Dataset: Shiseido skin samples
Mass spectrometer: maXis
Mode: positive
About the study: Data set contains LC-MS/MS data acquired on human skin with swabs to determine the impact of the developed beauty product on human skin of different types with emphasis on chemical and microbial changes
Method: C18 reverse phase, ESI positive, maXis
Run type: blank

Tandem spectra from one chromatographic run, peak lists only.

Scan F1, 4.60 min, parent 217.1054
217.108|9999;205.093|270;200.947|3571;199.954|1332;199.803|463;189.899|348
180.947|1216;176.901|232;98.991|1699

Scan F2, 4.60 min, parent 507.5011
507.503|9999;505.313|3520;498.490|9892;494.984|2095;485.133|2333;480.798|1987
452.798|2268;451.495|2829;413.932|2095;411.807|2159;402.793|2289;395.480|1987
331.881|2807;265.068|3025;261.072|2656;193.086|1922;162.075|2074;144.110|2419

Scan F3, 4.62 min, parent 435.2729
435.274|9999;433.246|1451;426.852|917;417.272|1526;381.034|973;361.904|955
350.400|1208;335.191|1283;331.911|1255;321.386|983;313.812|880;306.828|1227
274.862|917;254.047|815;245.063|1077;233.209|1301;230.926|880;168.937|1273

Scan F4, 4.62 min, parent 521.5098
519.331|3928;519.046|1407;516.507|1199;508.503|1224;508.012|2459;507.495|9999
503.331|1150;499.494|1211;499.035|1273;498.488|8520;476.079|1371;451.488|1982
395.485|1592;335.367|1407;314.381|1395;303.108|1175;289.016|1236;283.894|1187

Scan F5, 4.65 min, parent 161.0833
161.085|5952;156.031|5302;147.017|2837;143.996|5722;141.958|6137;129.064|6323
125.983|9999;122.981|1581;120.981|4929;102.976|2232;97.989|1395;84.959|4929

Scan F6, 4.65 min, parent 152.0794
147.020|6074;141.099|963;139.818|7035;135.117|5405;132.066|9628;129.067|8964
118.055|9999;115.998|4592;102.942|3332;97.992|6518

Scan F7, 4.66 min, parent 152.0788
150.081|4858;138.018|5141;133.996|755;133.058|5849;129.061|4199;128.964|849
125.057|3208;115.999|1556;108.040|9999;105.035|1792;97.981|2641

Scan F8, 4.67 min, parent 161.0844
158.008|1747;156.034|9999;153.998|3152;152.079|7499;143.993|7192;141.082|3869
126.008|2329;125.984|7192;120.977|5273;102.972|2671;102.948|2876;97.968|1506
84.962|5136;84.948|3357

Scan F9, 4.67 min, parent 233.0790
233.080|9999;231.256|291;225.141|388;225.102|495;224.097|398;222.799|83
217.097|356;198.932|278;193.946|231;191.916|490;185.896|315;180.922|324
172.027|282;170.897|425;144.016|490;134.943|291

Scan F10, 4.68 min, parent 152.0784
147.026|5458;143.997|7114;141.073|7055;140.037|5336;139.031|6010;138.069|9999
134.007|6132;133.125|5151;133.103|1411;132.065|6869;118.056|6132;92.951|4111
88.989|3130

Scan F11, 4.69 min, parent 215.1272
215.125|1631;203.116|3156;202.951|2649;199.063|2416;198.960|2076;195.920|1780
192.977|381;188.972|1080;188.021|1589;174.972|2585;106.058|1504;105.055|9999

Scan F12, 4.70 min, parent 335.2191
335.218|9999;333.200|933;321.900|1774;315.779|1800;298.131|333;294.936|960
293.181|867;291.202|853;286.898|760;282.884|1240;279.896|773;275.119|947
275.050|693;261.096|360;259.086|573;257.129|666;238.907|666;221.065|840

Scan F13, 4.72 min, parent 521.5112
519.327|5917;519.291|2221;516.502|1870;508.507|1033;508.007|2293;507.497|5278
498.495|9999;497.200|1136;494.673|929;493.811|1374;462.823|1074;396.888|1012
362.213|971;353.051|1084;349.865|971;320.187|992;311.963|1260;299.929|971

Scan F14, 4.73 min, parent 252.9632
252.962|7328;251.132|437;248.955|410;241.112|394;236.959|784;234.951|9999
232.105|433;230.927|525;218.934|413;216.937|1244;211.065|444;199.919|386
198.934|839;185.900|359;173.078|390;159.116|363;119.085|344;117.988|352

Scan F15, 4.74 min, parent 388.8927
388.893|9999;386.904|1610;371.882|1329;370.877|7236;368.883|4223;366.656|1506
352.865|2527;350.872|4594;347.892|1462;332.861|2438;326.852|1388;314.838|1388
310.916|1433;281.890|1639;273.130|1816;244.910|1551;226.901|1758;149.132|1462

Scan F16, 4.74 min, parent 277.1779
277.178|9999;268.958|556;264.902|526;258.135|712;252.959|504;248.937|756
248.034|593;242.904|719;234.951|1252;231.992|934;230.927|1474;216.940|608
212.920|1467;198.931|704;194.103|637;170.077|645;125.058|808;99.975|586

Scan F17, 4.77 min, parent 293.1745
281.163|6664;269.923|8405;262.919|9926;258.132|7391;254.914|6737;242.907|8839
235.131|8985;216.899|7751;207.055|6884;204.877|8039;201.920|8185;196.917|7391
189.157|8405;157.998|6591;132.100|9999;125.095|7751;123.085|7025;99.083|7098

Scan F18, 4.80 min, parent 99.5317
97.028|6884;88.023|9999;80.994|1830;79.015|958

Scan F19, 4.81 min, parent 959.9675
959.964|9999;953.342|864;894.109|779;873.087|737;863.683|897;860.657|918
796.060|1078;769.112|1099;760.088|737;683.832|1056;634.734|992;626.760|715
572.735|737;518.136|715;513.291|907;435.240|864;354.254|704;191.066|704

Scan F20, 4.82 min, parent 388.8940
388.895|9999;387.206|3122;386.881|2138;372.895|2578;354.880|2013;334.871|2369
332.872|2495;325.026|2264;316.852|2495;290.898|2033;263.914|2243;254.890|2033
241.943|2514;238.988|2390;233.110|2829;215.022|2411;204.874|2138;107.085|2600

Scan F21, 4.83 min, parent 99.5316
97.993|1294;97.028|3186;97.009|1625;88.062|851;88.023|9999;80.994|2160
79.016|1656

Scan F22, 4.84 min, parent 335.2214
335.220|9999;333.166|919;326.918|366;319.900|438;319.190|400;306.382|452
301.103|510;300.889|419;294.919|490;276.883|443;273.884|410;273.100|309
263.080|552;256.065|338;231.053|305;227.129|800;207.050|309;123.057|633

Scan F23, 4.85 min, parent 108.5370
108.538|1727;98.513|9999;97.517|1433;90.948|1948;90.524|1745;89.960|1800

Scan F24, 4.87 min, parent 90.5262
88.781|644;88.025|9999;79.520|2551;79.017|3171

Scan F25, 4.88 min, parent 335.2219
335.218|9999;333.272|1237;333.201|4201;333.152|2834;315.939|1443;308.913|1830
300.894|2578;297.921|2242;291.914|2010;290.909|1804;267.914|2732;261.874|2113
261.118|2010;239.144|1855;211.069|2268;205.122|1753;175.037|2087;137.094|1778

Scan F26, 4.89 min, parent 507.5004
507.498|9999;505.321|1277;502.166|1387;498.996|1048;498.492|4213;485.808|1244
478.837|950;442.848|1146;442.492|1605;416.663|994;395.487|1288;389.819|1113
388.816|1244;382.925|1070;323.862|1070;320.918|1747;316.817|939;267.905|983

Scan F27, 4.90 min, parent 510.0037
507.485|9999;507.292|3767;498.492|6811;494.193|3803;446.843|3225;445.344|3261
435.795|3044;428.836|4384;418.162|3479;405.850|3950;390.823|3696;379.361|4057
367.973|3296;342.388|3984;341.936|3515;319.057|3225;207.098|5361;191.109|3877

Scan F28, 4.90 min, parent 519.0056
517.311|3520;516.502|1229;516.297|1421;511.411|1460;507.996|2496;507.495|9999
498.988|2176;498.493|7323;480.464|1511;460.999|1318;451.497|1318;410.102|1409
395.484|1383;387.970|1357;369.275|1255;342.917|1588;259.090|1267;123.041|1293

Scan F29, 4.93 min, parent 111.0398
100.057|2571;99.014|5087;97.027|5942;88.064|3713;88.024|9999;87.962|1771
79.016|6059;74.975|4514

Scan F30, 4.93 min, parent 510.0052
507.496|9140;507.297|2607;505.792|1533;501.963|1876;498.998|3296;498.492|9999
492.825|2192;480.988|1461;451.499|3108;451.469|1905;398.867|1648;293.874|1504
273.961|1748;249.930|2035;191.105|1418;187.057|1648;99.079|1476;95.011|1418

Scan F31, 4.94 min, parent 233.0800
233.078|9999;231.206|421;231.089|565;230.964|293;216.945|332;215.092|316
211.958|620;211.103|731;207.021|432;199.927|554;197.991|554;196.938|316
191.960|509;184.930|570;180.920|382;174.938|443;156.942|482;149.038|498

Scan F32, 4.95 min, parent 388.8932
388.893|9999;372.894|1935;370.892|4282;369.866|3586;368.877|5566;350.863|2413
334.854|6391;332.860|2174;330.387|2522;328.926|3066;317.840|2152;314.854|3066
306.343|2217;300.856|2261;299.975|2695;292.902|2761;249.216|1979;215.898|2934

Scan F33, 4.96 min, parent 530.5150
516.909|5541;516.807|5454;510.763|5888;507.496|9999;498.487|4199;496.957|3767
450.472|4155;427.272|4458;419.825|3767;395.486|4199;370.334|3852;366.867|3982
339.073|3940;297.100|5756;277.147|4416;271.923|4069;265.053|4416;262.911|4243

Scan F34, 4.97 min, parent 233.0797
233.077|9999;218.946|482;217.962|271;217.212|347;216.939|1167;206.092|1074
198.933|541;198.044|710;167.065|1108;167.023|685;95.080|812

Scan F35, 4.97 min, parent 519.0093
517.308|1758;516.517|912;511.677|942;507.995|1525;507.500|9999;503.337|903
498.492|2690;495.821|1330;479.810|1097;436.176|1368;412.108|1165;385.987|932
339.975|922;336.077|1009;293.893|961;281.104|990;249.111|961;229.916|1029

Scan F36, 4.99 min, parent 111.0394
97.030|9999;92.952|2868;91.039|2270;88.031|2988;79.016|3425

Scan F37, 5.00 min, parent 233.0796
233.079|9999;223.927|599;217.035|643;216.937|482;204.946|1081;202.953|1251
191.944|1036;184.947|929;178.074|965;143.004|670;105.037|768;81.067|197

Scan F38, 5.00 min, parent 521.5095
519.315|4201;511.014|1164;508.494|1658;507.998|2571;507.495|9999;500.484|1456
498.991|1620;498.490|3252;485.795|1456;478.200|1468;443.109|1367;432.475|1139
431.945|1570;428.847|1379;424.477|1304;417.720|1608;375.247|1152;183.035|1595

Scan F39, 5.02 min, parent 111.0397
88.024|6098;87.005|9999;79.019|7670

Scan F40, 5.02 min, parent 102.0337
97.027|8432;88.022|9999;84.983|2722;84.961|8407

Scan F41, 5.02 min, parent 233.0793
233.075|9999;231.007|831;227.962|443;217.076|538;214.943|1060;207.050|657
205.029|348;200.954|743;200.081|791;199.045|411;198.931|1416;179.926|767
147.917|577

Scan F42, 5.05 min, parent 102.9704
102.968|2073;100.032|1082;91.024|1343;88.024|1329;84.960|9999;79.019|1747

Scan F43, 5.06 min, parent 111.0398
109.035|2314;99.014|3964;97.027|9999;96.009|1791;91.079|302;88.023|3481
87.003|1610;79.020|3059

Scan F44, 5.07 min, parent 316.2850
316.284|9999;305.903|2510;298.295|1921;280.259|3628;267.083|1510;263.079|2863
260.849|2373;260.169|1588;249.110|2157;246.900|1568;221.925|2607;220.215|1765
182.982|2431;165.085|1686;149.060|2724;119.083|1921;110.099|1980;105.070|2646

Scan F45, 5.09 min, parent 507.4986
507.501|5175;505.347|3381;499.818|2419;499.494|1797;499.030|2419;498.493|9999
487.338|1797;475.331|1761;466.239|1708;442.481|3576;434.929|1797;382.955|1761
351.199|1815;321.917|2473;320.144|1904;291.139|2563;271.081|2438;193.092|2010

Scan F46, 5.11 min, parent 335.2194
335.219|9999;333.203|2722;333.148|751;326.922|684;313.113|648;309.907|515
308.906|1192;297.984|1001;294.747|559;284.894|824;277.178|485;273.888|500
273.043|603;263.089|530;249.067|508;234.860|883;195.038|751;152.047|544

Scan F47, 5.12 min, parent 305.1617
303.277|6065;269.934|8341;264.087|5929;263.081|9785;259.128|5859;256.256|7168
245.140|5654;245.069|9925;232.902|5790;227.044|6617;222.890|5720;222.129|5514
217.076|9999;211.103|7238;209.054|9168;192.062|6411;171.104|8065;171.031|6617

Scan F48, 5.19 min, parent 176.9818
176.983|9999;159.970|1521;158.978|2793;153.146|449;149.054|2868;139.967|1346

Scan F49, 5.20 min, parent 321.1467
321.146|5634;302.917|2228;290.891|1149;281.086|1404;263.081|9999;245.073|4780
241.944|1535;241.929|1658;227.060|1800;209.050|1699;196.917|1404;189.110|1394
189.042|1272;169.087|1333;127.115|1394;125.095|2971;117.075|1963;97.101|2065

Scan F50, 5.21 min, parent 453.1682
453.166|9999;446.854|770;440.837|1218;417.846|712;405.017|1111;388.351|721
384.805|1228;383.323|702;365.870|1384;359.911|780;353.730|1043;332.857|867
306.163|828;296.826|799;251.123|887;225.078|809;161.057|945;123.040|936

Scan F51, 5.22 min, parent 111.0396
109.039|2795;99.012|4040;97.028|5136;96.008|1683;88.024|9999;84.947|539
79.017|7880

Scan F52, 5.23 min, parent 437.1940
435.215|7083;415.847|6043;365.884|7639;353.090|5694;350.904|9999;349.903|6462
319.190|6181;310.882|7920;309.059|6112;265.884|7570;262.915|6876;242.870|6738
234.938|5974;215.056|5625;205.918|7432;193.080|7363;187.904|7920;111.081|6043

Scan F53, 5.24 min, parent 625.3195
625.318|9999;623.022|2256;619.258|1677;592.845|1797;584.078|1756;555.474|1756
552.437|2295;547.441|1976;545.771|1976;498.792|1836;466.272|2215;446.854|2575
421.674|2275;413.815|2115;404.795|1716;392.000|2115;246.140|2275;239.038|1876

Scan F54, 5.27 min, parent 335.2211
335.219|9999;333.200|640;327.884|375;316.204|382;313.139|527;309.875|290
306.905|360;289.903|307;277.179|406;268.923|279;267.898|392;231.924|311
217.132|424;202.112|346;191.066|368;152.118|297;109.099|311;77.037|396

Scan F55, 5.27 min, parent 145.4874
142.983|1842;136.985|2478;135.973|1996;133.979|6928;128.022|1557;127.011|899
124.968|2654;115.969|9999;108.970|1644;86.001|1842;84.959|1930

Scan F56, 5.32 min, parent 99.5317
97.031|6528;91.022|2025;89.025|1543;88.023|9999;79.017|1399

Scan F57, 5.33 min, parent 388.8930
388.889|6664;387.179|3579;386.892|8437;372.179|4650;370.879|9999;369.187|6542
352.858|3620;338.389|4033;334.856|3662;332.856|4650;316.860|7612;310.849|4484
309.181|3991;302.906|4074;297.908|6005;266.854|4033;245.999|3662;206.090|4033

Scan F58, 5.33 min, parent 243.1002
243.099|9999;239.935|3449;231.150|456;229.071|1649;226.120|2300;225.147|2018
221.937|2104;217.068|1193;214.916|2018;213.919|1627;196.784|390;195.223|390
194.140|607;185.904|1952;183.180|1605;183.100|1931;170.966|1279

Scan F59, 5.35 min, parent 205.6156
204.054|614;200.994|488;197.013|2785;195.048|551;186.042|532;185.109|589
185.045|576;179.913|689;178.997|845;176.098|557;171.029|438;160.997|1027
152.955|1039;152.057|582;137.010|426;109.100|495;106.035|1020;105.033|9999

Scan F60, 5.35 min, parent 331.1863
324.153|682;322.183|589;312.927|510;312.902|1245;300.907|530;296.864|622
294.921|960;292.906|583;285.046|576;283.138|655;258.894|715;212.001|874
193.944|676;178.996|616;150.060|1080;149.061|9999;105.057|768;105.034|1390

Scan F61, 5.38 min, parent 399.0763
399.074|9999;389.095|595;372.083|359;371.082|362;319.063|435;285.064|1228
269.037|390;250.055|356;216.027|422;215.022|3293;198.013|334;197.012|2676
190.107|384;179.002|1133;160.990|1908;150.068|608;149.059|3066;105.037|583

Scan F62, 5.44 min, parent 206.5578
205.040|778;204.052|1067;202.015|443;197.014|3435;195.051|1980;194.906|913
194.057|533;188.972|705;186.037|796;185.027|768;179.001|3308;176.956|1130
162.007|1266;160.988|1546;125.994|588;120.978|533;105.032|9999;77.041|217

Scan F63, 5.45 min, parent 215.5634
193.037|2751;185.092|961;179.001|3581;123.115|2226;105.033|9999

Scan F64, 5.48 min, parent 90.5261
90.525|4582;88.023|9999

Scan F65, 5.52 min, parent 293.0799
293.080|9999;291.158|646;280.932|709;276.937|698;273.159|865;270.033|792
267.914|927;266.973|896;248.942|875;234.891|927;232.937|1135;203.893|823
195.911|604;184.944|1406;181.089|740;150.065|1542;149.058|906;138.097|1146

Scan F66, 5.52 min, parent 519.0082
517.320|1720;510.001|1878;508.513|1666;507.981|1283;507.496|9999;503.813|1653
499.575|1203;498.496|5424;496.214|1256;462.970|1217;458.309|1177;439.959|1217
427.818|1534;386.658|1376;320.912|2051;299.906|1310;293.079|1177;249.147|1283

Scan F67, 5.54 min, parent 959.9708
920.638|5306;910.114|5395;872.401|5395;851.377|9643;834.589|6368;832.025|8315
820.577|5928;800.470|6724;767.670|9999;759.365|6902;731.302|4688;718.071|7168
714.692|5839;698.704|5306;676.272|7875;496.273|5751;299.178|6457;220.161|5395

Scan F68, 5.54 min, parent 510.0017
508.273|1686;507.496|9999;499.492|1666;498.486|5229;485.454|1742;480.565|2329
442.488|1742;442.100|2614;433.843|2291;393.354|1932;275.862|1742;255.873|2026
247.868|2614;224.095|1817;222.951|1817;186.988|1648;134.992|1666;127.116|1704

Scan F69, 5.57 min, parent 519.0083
517.293|1363;516.508|1889;507.493|9999;499.493|1295;498.979|1268;498.491|3967
452.166|1201;433.946|1377;420.945|1903;404.985|1363;399.858|1241;391.247|1268
365.207|1268;363.243|1390;356.833|1404;252.847|1377;232.922|1377;227.124|1404

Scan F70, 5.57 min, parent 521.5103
519.332|3713;517.007|2436;511.525|2102;508.097|2534;507.996|2632;507.503|9999
506.824|2279;493.004|2475;451.486|2810;449.198|2063;432.926|2180;386.470|2259
357.863|2141;321.965|2043;321.930|2024;149.063|2376;101.101|2357;101.061|2024

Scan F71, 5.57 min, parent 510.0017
507.995|1644;507.823|2333;507.499|9999;507.455|1969;498.991|1701;498.567|2160
498.494|5336;492.898|2141;474.330|1911;456.123|1950;422.464|1701;400.809|1701
315.190|1721;308.911|1721;293.061|1854;287.084|2084;263.176|1644;247.930|1644

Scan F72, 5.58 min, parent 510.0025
507.815|4790;507.494|6279;507.254|2978;498.493|9999;490.181|3755;466.824|3366
453.793|2846;452.799|2717;452.503|3203;451.496|5307;424.471|3300;400.133|3010
311.934|2751;291.871|3559;290.887|3818;274.834|2717;141.127|3139;83.058|3139

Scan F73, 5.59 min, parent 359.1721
359.173|9999;348.886|3405;345.900|2712;340.221|2776;339.862|2556;333.165|2934
332.900|2461;332.178|2556;322.157|3122;299.915|2617;278.149|2839;273.851|2556
273.016|3154;262.921|3027;245.863|3217;235.908|5048;231.894|4289;153.086|2461

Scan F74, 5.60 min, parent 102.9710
102.971|2247;97.028|1423;88.023|3083;85.964|861;84.960|9999;84.010|936
79.018|1299
